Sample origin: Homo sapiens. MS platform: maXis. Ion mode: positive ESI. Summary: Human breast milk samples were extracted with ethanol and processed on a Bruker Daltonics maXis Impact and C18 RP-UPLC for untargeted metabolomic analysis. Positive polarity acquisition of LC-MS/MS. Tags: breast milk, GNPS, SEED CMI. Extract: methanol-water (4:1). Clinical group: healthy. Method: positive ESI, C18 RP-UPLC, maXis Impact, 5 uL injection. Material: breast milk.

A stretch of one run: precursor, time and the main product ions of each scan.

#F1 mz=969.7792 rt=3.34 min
# major, above 20% of base peak
183.148	512.294	933.824	613.289	133.060	197.128	653.796	785.342	613.797	785.842	933.627	933.430	211.144	339.689	435.165	264.107	286.104	670.338	566.200	825.422	303.112	169.140	934.032	934.236	199.068	321.123	964.423	217.082

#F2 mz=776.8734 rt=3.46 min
# major, above 20% of base peak
691.353	280.164	476.236	763.409	448.233	578.268	576.292	522.792	427.704	136.078	729.399	467.230	365.207	230.113	101.072	697.366	316.188	688.851	697.865	567.782	632.837	183.149	567.286	696.861	753.915	212.104	197.128	169.133

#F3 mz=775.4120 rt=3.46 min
# major, above 20% of base peak
280.163	136.076	691.354	567.288	476.240	183.151	522.792	763.419	169.132	523.295	578.270	282.180	450.208	729.409	448.225	252.110	476.740	211.149	230.116	197.129	365.207	519.265	427.710	428.218	110.072	692.364	242.150	379.174

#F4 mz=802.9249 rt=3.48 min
# major, above 20% of base peak
345.177	226.118	327.164
# moderate, 5-20%
346.181	328.154	436.256	581.276	555.308	709.329	211.145	198.128	726.365	231.097	183.147	230.112	598.296	213.088	227.118	470.245	408.263	727.359	556.304	377.218	228.130
# minor, below 5%
248.128	538.816	260.110	323.168

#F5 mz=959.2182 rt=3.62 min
# major, above 20% of base peak
286.176	183.149
# moderate, 5-20%
211.144	287.182	357.174	888.168	143.120	184.149	229.121	189.125	201.128	858.897	102.055	385.239
# minor, below 5%
955.740	858.407	818.923	954.741	940.707	584.816	215.137	764.676	839.961	899.471	780.608	912.688	858.648	956.082

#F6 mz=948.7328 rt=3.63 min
# major, above 20% of base peak
228.171	183.146	357.176	229.120	211.144
# moderate, 5-20%
201.120	229.172	143.123	204.084	212.144	765.694	101.072	257.153	120.083	888.179	908.797	213.084	284.164	230.124	358.191	156.105	513.801	654.275	253.119	136.081	202.122	520.236	734.573

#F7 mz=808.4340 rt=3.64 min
# major, above 20% of base peak
691.351	476.236	280.167	729.403	448.229	578.270	183.148	282.181	252.108	230.113	572.327	136.076	427.712	169.133	211.143	205.118	197.129	692.353	212.103	476.736	365.206	413.717	428.215	730.407	110.071	519.265	450.210	579.268

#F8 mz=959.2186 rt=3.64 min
# major, above 20% of base peak
286.178	183.147	288.181
# moderate, 5-20%
287.180	211.142	442.719	138.051	854.365	199.150	804.867	939.333	955.238	644.021	890.238	772.068	274.103	764.633	338.177	740.268	357.175	663.344	110.069	673.362	84.098	801.830	385.241	876.121	189.120

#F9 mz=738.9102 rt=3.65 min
# major, above 20% of base peak
738.910	244.165	211.145	226.120	340.186	452.216	600.266	183.150	310.215	584.806	227.101	198.125	147.113	584.310	169.133
# moderate, 5-20%
565.301	367.170	699.334	191.121	245.168	201.086	473.251	643.322	325.186	480.250	535.325	585.299	120.079

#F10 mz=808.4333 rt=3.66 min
# major, above 20% of base peak
691.352	136.075	578.266	280.164	183.149	252.110	729.403	282.182	211.144	448.237	415.254	476.236	169.135	572.329	205.115	525.771	365.203	450.209	346.177	298.176	332.182	476.739	197.128	631.313	462.239	110.072	230.114	519.264

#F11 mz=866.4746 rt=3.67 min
# major, above 20% of base peak
866.470	261.123	415.255	659.347	589.294
# moderate, 5-20%
233.129	298.174	183.149	862.474	659.848	360.192	426.237	211.143	197.130	764.927	729.401	280.168	169.133	448.233	461.245	110.073	571.285	707.875	478.267	764.405	863.479	730.404	807.927

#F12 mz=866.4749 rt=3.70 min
# major, above 20% of base peak
866.473	261.121	228.171	183.147	211.145	415.256	659.349	169.135	589.297
# moderate, 5-20%
659.852	212.102	360.192	136.074	862.474	282.183	416.260	157.137	461.243	590.296	298.178	764.929	426.234	86.098	764.430	280.164	110.072	234.131	729.401
